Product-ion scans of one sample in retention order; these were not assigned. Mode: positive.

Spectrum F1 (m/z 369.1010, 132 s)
MZ;Rel. Int.
155.072;4530
266.050;7776
268.976;10000
314.905;4872
320.876;7096
331.221;8546
332.178;5470
333.125;5214
341.856;8888
367.029;5385

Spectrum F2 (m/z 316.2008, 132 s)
MZ;Rel. Int.
102.093;10000
128.113;3442
149.062;7019
168.088;3074
209.081;3486
230.926;2339
232.999;872
255.161;2570
270.104;2891
301.862;1377

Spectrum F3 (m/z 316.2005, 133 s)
MZ;Rel. Int.
102.091;10000
159.813;1211
167.067;1999
182.056;2084
184.187;2422
197.082;1888
209.088;2930
223.055;2169
233.888;2648
252.977;2478
266.949;620
278.915;1183
279.270;507
287.116;2253
291.026;2789
298.774;676

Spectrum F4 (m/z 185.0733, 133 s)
MZ;Rel. Int.
120.973;5141
120.986;6070
125.058;5358
125.982;7859
133.973;3142
142.989;5998
148.975;5427
148.993;6786
153.051;10000
154.058;5929
179.104;5998

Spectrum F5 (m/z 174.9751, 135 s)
MZ;Rel. Int.
141.872;435
155.058;3296
156.966;1670
157.002;1853
158.002;1259
174.978;10000

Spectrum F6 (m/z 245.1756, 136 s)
MZ;Rel. Int.
86.095;10000
86.110;2526
171.030;1199
197.123;2295
204.022;1683
225.071;1914
229.087;1964
232.774;689
239.935;3699
242.871;1837

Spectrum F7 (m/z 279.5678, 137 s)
MZ;Rel. Int.
108.995;1176
153.061;1205
159.001;1669
184.073;1335
185.079;1930
187.108;1147
203.021;1205
207.015;1306
211.051;2032
214.048;1510
219.074;1234
223.062;2830
225.975;1538
256.030;1219
257.013;1654
259.065;5078
261.032;1234
267.912;1510
268.066;10000
268.190;1858
269.067;1698
277.077;8418

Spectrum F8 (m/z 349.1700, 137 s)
MZ;Rel. Int.
137.056;801
153.052;656
185.079;10000
185.107;1427
207.031;714
211.060;772
221.931;1061
229.096;540
235.866;733
275.079;318
284.007;762
294.922;627
296.921;724
310.866;1022
313.202;424
320.897;463
329.405;1514
329.946;627
331.889;1109
332.366;974
333.028;502

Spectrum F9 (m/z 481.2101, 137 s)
MZ;Rel. Int.
153.051;2375
167.078;2522
171.063;2226
178.061;3917
179.067;2226
185.078;10000
186.075;2522
193.047;3354
194.056;3621
194.074;3117
205.077;2345
209.079;6499
227.093;9436
252.088;2522
263.026;2286
281.101;9257
317.117;3413
348.869;3205
365.163;2463
387.847;2286
439.711;3591
462.832;2345

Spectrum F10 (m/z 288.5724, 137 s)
MZ;Rel. Int.
155.072;2318
169.054;2710
184.070;1956
185.077;2123
194.909;3772
231.066;2458
232.057;2822
238.100;1815
242.036;2822
251.013;1592
251.919;3604
254.124;1871
268.069;10000
269.103;1760
270.916;1564
271.117;698
272.914;1871
277.081;5112
278.094;2598
286.928;2961

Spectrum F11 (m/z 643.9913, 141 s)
MZ;Rel. Int.
162.073;8716
189.129;5347
260.107;9705
280.135;10000
302.138;1783
328.125;5148
331.175;5247
337.100;6239
363.030;5546
368.872;6438
414.819;2080
423.399;2970
427.875;8216
442.855;4952
444.286;6239
502.806;5446
540.213;3761
544.886;7028
570.083;5247
607.264;5247
609.302;4753
640.336;3960

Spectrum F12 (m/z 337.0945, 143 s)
MZ;Rel. Int.
170.095;6039
229.122;5190
235.132;10000
244.919;1132
253.207;8585
260.894;9718
276.905;5757
297.891;5190
309.147;2076
318.214;3208
319.309;4813
335.194;3961

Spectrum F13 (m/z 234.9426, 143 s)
MZ;Rel. Int.
189.123;5495
207.057;6374
216.005;5384
216.979;7032
217.972;1429
222.038;8900
222.086;10000

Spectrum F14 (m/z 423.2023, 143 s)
MZ;Rel. Int.
124.007;7442
233.889;8641
243.859;10000
287.053;2405
290.908;10000
308.867;4885
326.910;6612
327.880;6012
341.367;5337
345.023;8570
354.979;4134
356.039;5337
360.106;4285
361.835;8419
368.877;6088
386.875;4134
410.080;7589
410.974;6838
415.046;8268
415.958;8792

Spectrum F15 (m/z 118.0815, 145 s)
MZ;Rel. Int.
99.043;10000

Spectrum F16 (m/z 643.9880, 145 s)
MZ;Rel. Int.
199.079;6230
264.834;6078
300.098;5541
329.053;4925
371.888;3386
378.796;5078
404.902;9075
422.820;5541
438.924;6078
459.261;5309
491.955;5309
493.302;10000
494.043;3848
563.035;5309
588.772;8307
593.723;4538

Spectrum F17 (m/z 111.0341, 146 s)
MZ;Rel. Int.
79.518;4739
84.191;2347
90.522;2391
97.025;10000

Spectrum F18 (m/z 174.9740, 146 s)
MZ;Rel. Int.
116.976;3349
132.029;2720
134.041;3936
145.017;4479
156.960;10000
158.006;2344

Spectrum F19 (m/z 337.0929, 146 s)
MZ;Rel. Int.
173.055;5764
183.933;9191
204.908;7296
228.932;3512
231.067;7477
232.119;6664
260.067;4414
279.103;5495
290.089;10000
295.918;1982
297.178;4773
302.861;6396
308.914;9637
328.109;7387

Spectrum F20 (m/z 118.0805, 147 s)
MZ;Rel. Int.
80.447;1538
102.051;10000

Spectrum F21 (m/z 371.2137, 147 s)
MZ;Rel. Int.
87.039;3955
89.064;1628
133.087;10000
134.081;1262
166.056;2525
172.888;3123
177.113;7576
178.111;1395
181.037;3157
186.100;2525
189.041;3024
196.900;2359
209.038;2691
226.874;4386
264.188;1129
285.357;3090
287.045;1794
300.865;3423
315.865;1495
327.200;631
355.334;2193
357.376;997

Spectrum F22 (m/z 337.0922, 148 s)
MZ;Rel. Int.
114.103;1730
146.174;1730
175.824;1827
183.799;1730
202.950;8271
212.006;6444
250.933;10000
261.295;1730
274.876;5287
279.868;4231
298.141;1730
300.899;3173
301.075;7402
303.121;5771

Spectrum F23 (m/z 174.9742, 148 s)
MZ;Rel. Int.
134.993;1293
145.970;4743
156.961;8363
157.974;10000

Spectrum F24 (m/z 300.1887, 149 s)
MZ;Rel. Int.
116.074;3233
136.009;4390
145.062;5976
149.131;4147
159.061;9575
177.098;5123
193.146;5490
202.108;8418
216.128;3904
228.887;4329
230.928;3233
233.896;4390
234.184;7438
250.149;10000
250.928;4514
253.924;5366
260.115;6771
263.885;5305
281.922;3719
283.156;8479
298.131;3416
298.206;4514

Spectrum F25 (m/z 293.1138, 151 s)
MZ;Rel. Int.
145.017;6040
151.071;8418
181.037;8916
181.209;2476
196.065;8024
230.930;10000
231.052;4851
232.977;9607
250.806;7133
251.086;7032
271.107;5546

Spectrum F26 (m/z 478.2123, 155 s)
MZ;Rel. Int.
107.047;10000
115.034;4963
119.050;3796
133.041;3467
149.100;3247
163.057;2810
174.072;3760
184.057;6533
201.004;3723
219.015;3030
223.067;3320
237.031;4124
245.119;5586
252.126;3140
259.085;3503
260.087;2883
275.126;3394
293.137;3613
295.099;3540
329.187;2883
338.030;3066
367.099;8174

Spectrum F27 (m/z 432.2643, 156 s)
MZ;Rel. Int.
89.058;505
133.085;643
133.094;651
134.084;383
164.029;581
176.102;329
177.108;551
178.118;803
187.031;895
221.138;490
265.171;589
291.087;520
318.866;505
370.888;734
371.208;505
377.363;727
411.107;497
415.079;536
415.251;10000
416.261;2717
417.285;1117
426.842;551

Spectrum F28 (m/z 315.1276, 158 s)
MZ;Rel. Int.
139.050;10000
149.049;8046
188.070;8518
202.103;8125
203.070;7190
211.070;6093
222.099;4921
242.020;6718
251.076;7264
263.037;6718
283.081;6329
291.093;2500
291.969;4375
295.159;4296
298.092;4454
299.699;1875
313.027;7421

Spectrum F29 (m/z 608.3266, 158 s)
MZ;Rel. Int.
197.082;7212
243.076;2715
259.112;2937
280.012;2861
291.142;3086
303.135;3049
329.874;3940
347.179;5723
365.181;3679
380.324;4163
391.202;3123
392.199;3420
436.222;3308
442.146;2900
442.824;3569
495.745;3345
515.097;3049
521.891;3977
522.035;3086
533.150;3606
549.374;2974
559.288;10000

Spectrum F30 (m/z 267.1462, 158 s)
MZ;Rel. Int.
193.142;10000
208.066;8842
214.037;4421
231.115;3808
242.003;3674
248.939;5237
249.109;3537
250.116;3808
258.009;1224
265.216;4966

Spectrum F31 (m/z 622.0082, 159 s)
MZ;Rel. Int.
106.027;3807
163.034;4205
183.953;3407
227.924;3894
254.926;3054
287.942;6018
289.075;3982
291.092;4292
307.962;3187
309.951;4027
331.951;10000
352.937;3407
380.886;5795
387.202;3054
411.862;4072
411.971;4557
459.847;3849
524.626;4825
536.623;4337
540.011;5710
543.774;4205
563.929;5133

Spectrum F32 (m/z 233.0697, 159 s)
MZ;Rel. Int.
175.038;6572
196.025;1620
197.111;4476
199.128;6381
205.767;1714
215.118;1524
215.194;10000
215.905;1620

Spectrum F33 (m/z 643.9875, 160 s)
MZ;Rel. Int.
193.079;5617
219.104;6098
257.051;6850
283.152;7467
285.922;2673
312.125;5757
326.229;7607
328.116;4112
333.128;5481
383.025;6990
407.061;8430
467.057;4248
469.465;5140
489.830;6509
500.867;8084
534.363;3701
538.556;5822
540.202;6098
555.699;3290
559.513;10000
599.797;3701
623.139;3836

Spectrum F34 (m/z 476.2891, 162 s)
MZ;Rel. Int.
81.067;1020
133.081;1598
177.109;3733
182.053;799
213.120;831
216.119;1104
220.986;715
260.112;1146
298.919;1030
305.006;799
307.151;1493
309.144;789
309.184;1020
388.884;915
413.814;799
414.864;957
415.259;915
426.020;1262
459.278;10000
460.278;2019
461.288;820
474.237;6562

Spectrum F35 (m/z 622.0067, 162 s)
MZ;Rel. Int.
83.019;2870
241.943;2600
245.936;3587
246.922;6684
269.993;3006
287.953;2825
303.144;2914
327.973;4889
331.966;6279
337.152;3587
343.142;2870
371.963;3273
391.974;3050
433.938;3229
451.032;3857
459.322;3095
465.038;3365
470.823;2959
535.076;5156
540.012;10000
543.939;3676
560.187;3991

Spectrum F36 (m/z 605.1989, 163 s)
MZ;Rel. Int.
162.104;1357
184.026;1124
221.065;1858
249.110;3082
251.120;1268
271.072;1079
283.176;1124
369.060;1124
382.121;1246
418.104;1201
424.066;1146
426.662;1535
440.214;1224
445.040;1179
459.156;1101
475.031;1846
477.134;1190
492.971;1146
495.164;1691
591.194;1090
602.216;10000
602.710;3871

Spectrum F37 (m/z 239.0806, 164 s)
MZ;Rel. Int.
124.116;1313
150.030;10000
173.003;6348
205.068;7443
219.111;3867
221.033;4013
223.120;5912
233.071;6127

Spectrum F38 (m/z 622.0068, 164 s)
MZ;Rel. Int.
228.908;4565
245.937;4461
247.930;5128
311.960;4769
329.157;6669
331.958;10000
352.946;4820
407.998;5895
413.980;6717
428.841;4513
431.993;5384
517.023;4357
517.167;5180
520.088;4665
539.986;5231
541.629;4665
553.613;5588
558.024;6565
571.505;4257
582.765;4153
594.200;4257
620.208;5539

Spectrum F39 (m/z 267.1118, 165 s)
MZ;Rel. Int.
95.089;662
120.075;606
159.078;1857
161.091;653
170.079;802
178.058;746
186.058;1008
189.056;588
189.089;923
190.098;895
203.073;597
219.064;895
219.093;466
231.118;494
235.098;840
248.939;569
249.065;625
249.111;10000
250.113;2854
250.163;681
257.074;541
265.162;597

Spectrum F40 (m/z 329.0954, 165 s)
MZ;Rel. Int.
99.045;4119
103.036;2632
107.088;2600
110.973;2910
137.094;1888
146.029;2507
158.996;5078
177.012;4768
181.045;4551
182.047;3281
187.069;2571
206.895;3127
230.933;3220
247.082;1703
247.139;2446
248.075;3281
249.114;2106
265.762;3220
268.069;2074
290.084;898
292.060;3096
320.103;10000

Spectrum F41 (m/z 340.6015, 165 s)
MZ;Rel. Int.
107.080;5563
125.059;4834
125.097;7484
153.055;6953
157.081;8217
161.102;10000
167.068;3841
181.049;7682
203.066;3179
219.016;3776
259.121;2849
298.126;7880
305.097;5828
307.152;4239
316.094;3578
319.146;7880
321.026;4505
325.090;5499
325.200;4834
330.888;4635
338.160;6094
338.838;8281

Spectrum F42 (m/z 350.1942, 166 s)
MZ;Rel. Int.
143.104;2998
145.047;4807
167.105;2642
174.066;1929
202.112;10000
211.007;1514
215.113;2196
216.114;4807
261.132;2225
262.982;2404
263.885;2314
267.915;2878
281.088;2167
303.051;2759
310.972;1335
320.103;2255
322.908;1840
324.222;2344
328.090;2018
337.204;2107
348.109;1989
348.150;2463

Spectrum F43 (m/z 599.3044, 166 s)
MZ;Rel. Int.
206.126;4262
219.112;7278
224.023;10000
284.157;7642
292.095;5954
296.056;7642
339.055;4191
340.083;4704
389.128;4485
398.480;5512
446.188;5805
449.178;7716
453.147;5071
495.227;5367
501.458;8235
509.007;3895
519.010;6836
526.125;4117
536.913;5000
537.013;3821
564.780;5000
597.279;4043

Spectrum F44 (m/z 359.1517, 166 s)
MZ;Rel. Int.
109.024;4789
152.058;3489
158.991;5102
163.027;6403
178.223;5469
181.053;5102
189.049;5156
197.006;3436
201.125;3542
204.094;3696
207.056;5000
220.094;4480
222.871;4011
251.084;4844
270.874;3853
277.093;10000
341.143;4945
343.240;4011
343.670;3696
348.083;6665
348.885;6091
357.225;3749

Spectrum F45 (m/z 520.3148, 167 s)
MZ;Rel. Int.
89.058;1503
133.085;1473
150.968;1648
177.112;2399
205.047;1084
221.151;1011
249.908;1113
265.175;1777
271.983;1980
353.218;1011
358.836;1041
392.068;1661
431.169;1026
445.199;1171
449.670;1951
455.818;968
498.503;1908
498.609;1373
503.312;10000
504.306;3223
507.502;2096
517.057;1041

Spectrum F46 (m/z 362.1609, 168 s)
MZ;Rel. Int.
139.046;3385
151.040;3641
151.057;1436
167.025;3487
181.046;8921
234.106;3128
245.158;3077
247.140;2000
273.104;974
290.091;4563
300.884;2512
303.867;1846
305.381;4358
306.907;3487
325.097;4256
334.862;1846
342.239;3692
343.651;3743
354.701;4256
360.187;10000

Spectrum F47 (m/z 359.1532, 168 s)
MZ;Rel. Int.
163.073;3879
165.048;4098
179.070;7706
181.118;3824
183.076;3771
189.043;3771
192.984;3660
217.098;10000
223.098;4536
224.099;3935
249.044;4536
251.021;3333
251.089;8412
252.885;3660
261.135;4425
267.769;5954
290.895;3824
306.174;5846
312.879;5353
325.093;4425
326.095;7105
339.933;3716

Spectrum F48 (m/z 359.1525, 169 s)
MZ;Rel. Int.
163.076;5824
190.040;5548
199.024;5892
201.073;9108
203.120;7604
204.087;6712
219.122;7056
225.087;5208
244.917;5616
251.077;10000
255.096;8768
260.090;4728
277.834;6988
282.999;4520
307.143;5276
311.894;4864
321.876;6232
323.230;4796
333.014;6712
339.876;9592
340.374;5892
349.182;4932

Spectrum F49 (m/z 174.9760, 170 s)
MZ;Rel. Int.
134.978;7825
156.959;10000
156.997;6436

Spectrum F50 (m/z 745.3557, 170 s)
MZ;Rel. Int.
129.048;6757
149.060;7194
197.080;7194
259.112;7809
359.163;9477
368.951;7107
412.104;7372
454.926;5351
455.920;7280
465.099;5791
572.437;7021
576.987;6579
588.719;10000
596.777;8246
615.103;6757
617.701;7809
626.692;6141
627.883;6228
685.185;5264
701.377;8338
713.360;5440
713.386;6579

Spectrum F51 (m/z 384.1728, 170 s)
MZ;Rel. Int.
173.079;10000
195.030;4035
208.906;4268
213.882;7721
217.108;5907
221.123;4972
249.108;1403
250.957;4210
266.956;4093
299.136;4503
319.926;3099
321.065;3626
329.893;5907
344.132;3216
358.062;4210
365.029;3273
368.872;3041
382.173;9650

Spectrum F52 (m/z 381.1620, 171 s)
MZ;Rel. Int.
123.123;4440
173.074;8134
174.082;4067
201.092;3030
202.102;3071
203.117;3485
207.018;4440
215.161;3444
216.126;5729
223.085;3901
238.076;3403
242.135;2821
243.036;4483
251.088;2780
261.120;3278
277.089;3196
305.166;4856
310.912;3444
321.100;3403
347.173;5729
355.109;3651
379.216;10000

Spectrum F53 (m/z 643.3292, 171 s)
MZ;Rel. Int.
249.116;7767
314.959;5000
325.344;10000
345.093;6615
379.098;8925
380.836;4846
406.407;6692
426.123;7076
426.363;4923
471.001;6078
480.214;6001
509.999;6155
524.844;7230
538.185;5538
539.085;5077
553.473;6155
582.177;6999
595.947;6462
633.743;5538
634.838;7076
636.271;4923
640.717;7998

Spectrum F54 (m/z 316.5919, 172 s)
MZ;Rel. Int.
98.972;4031
162.066;4729
166.055;3914
167.065;7559
181.019;3179
181.050;6357
186.101;3567
189.013;4187
219.100;5039
221.119;3760
225.010;4070
233.105;3257
241.005;3721
249.112;9458
267.069;3489
273.026;3838
280.229;3643
282.897;4109
301.144;4187
305.094;10000
306.096;5967
314.103;7017

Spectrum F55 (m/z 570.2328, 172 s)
MZ;Rel. Int.
181.045;727
233.109;825
249.112;10000
250.116;3284
251.123;1301
267.120;4504
268.136;727
272.077;807
285.136;825
297.026;843
341.109;835
343.104;1596
405.096;1032
444.977;1013
449.664;736
466.335;727
468.126;771
506.763;754
508.160;933
516.144;790
539.106;825
553.144;816

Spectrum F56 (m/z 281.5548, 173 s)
MZ;Rel. Int.
102.088;969
121.099;897
124.992;969
155.060;1436
181.047;10000
181.985;909
182.051;1053
189.005;993
201.003;933
205.198;1399
211.954;945
221.927;849
234.064;1232
239.087;1423
241.037;1088
243.913;825
244.898;1244
248.088;1268
255.038;2549
266.094;873
270.055;1508
279.059;2632

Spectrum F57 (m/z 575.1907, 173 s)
MZ;Rel. Int.
99.044;5692
151.033;3403
153.054;3830
181.048;5957
308.911;3352
393.248;3882
399.091;3403
416.506;4467
424.784;3457
434.816;4202
438.981;4628
443.169;5213
450.808;2925
461.307;5530
462.048;3565
495.101;4257
512.963;5478
539.925;5107
545.204;3882
552.225;3672
559.759;10000
572.275;3672

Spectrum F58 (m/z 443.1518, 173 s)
MZ;Rel. Int.
109.078;5000
171.070;4493
178.993;4556
205.082;5380
216.118;7976
219.103;6583
241.122;6705
249.113;6328
265.070;4745
267.107;5252
267.159;6772
270.916;3164
311.099;10000
314.057;3796
343.170;5125
351.191;4429
364.838;2912
371.878;3860
378.982;3037
385.229;3733
391.210;3037
422.666;3860

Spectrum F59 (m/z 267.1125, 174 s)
MZ;Rel. Int.
159.079;853
187.074;1130
189.088;498
204.081;902
219.100;372
221.118;392
222.127;343
230.067;498
231.101;1052
234.088;466
239.077;328
249.112;10000
250.117;1465
257.084;791
267.112;305

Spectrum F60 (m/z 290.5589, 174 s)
MZ;Rel. Int.
101.069;1807
151.041;1456
161.056;1263
170.997;1473
171.967;2140
178.040;2000
181.048;10000
183.900;1895
189.010;1719
224.891;1859
238.034;1281
248.054;1351
248.942;1737
253.031;1210
259.995;1385
260.940;1000
265.083;2333
266.144;1492
270.055;1597
271.960;1614
279.058;2280
279.154;1772

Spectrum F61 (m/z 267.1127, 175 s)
MZ;Rel. Int.
117.061;649
157.059;464
160.080;649
161.057;458
165.954;661
168.070;559
169.071;565
173.060;595
175.080;542
187.070;1304
189.052;440
190.086;440
193.077;595
204.070;899
206.092;673
207.046;619
222.937;547
231.001;559
237.114;667
249.112;10000
250.117;970
265.142;542

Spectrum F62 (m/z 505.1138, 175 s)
MZ;Rel. Int.
95.006;2079
131.054;3961
149.057;3079
163.078;4281
267.161;3522
273.844;2680
283.082;2600
292.857;3239
294.907;3120
348.050;2159
349.031;2360
364.334;3399
374.824;3001
385.105;2720
416.845;2480
443.168;10000
459.100;3161
462.110;2240
480.485;3682
482.684;3880
486.273;2400
503.346;2600

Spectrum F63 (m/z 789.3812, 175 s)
MZ;Rel. Int.
167.078;6472
304.095;5197
338.850;6567
393.195;6077
400.948;9708
436.208;3236
471.095;6275
478.533;8824
490.961;9219
531.123;6567
535.196;8528
557.774;8918
560.763;3627
643.466;7159
647.324;6077
653.340;2648
692.577;8528
693.731;4803
698.012;2549
711.688;4215
773.256;10000
787.452;3039

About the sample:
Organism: Homo sapiens
Acquired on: maXis
Study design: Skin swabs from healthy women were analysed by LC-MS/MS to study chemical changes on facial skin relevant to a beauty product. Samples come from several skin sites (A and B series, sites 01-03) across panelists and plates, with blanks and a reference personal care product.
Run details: clinical group: healthy; material: facial skin swab; extract: ethanol-water 1:1; method: C18 reverse phase, ESI positive, maXis
Project: Shiseido skin samples
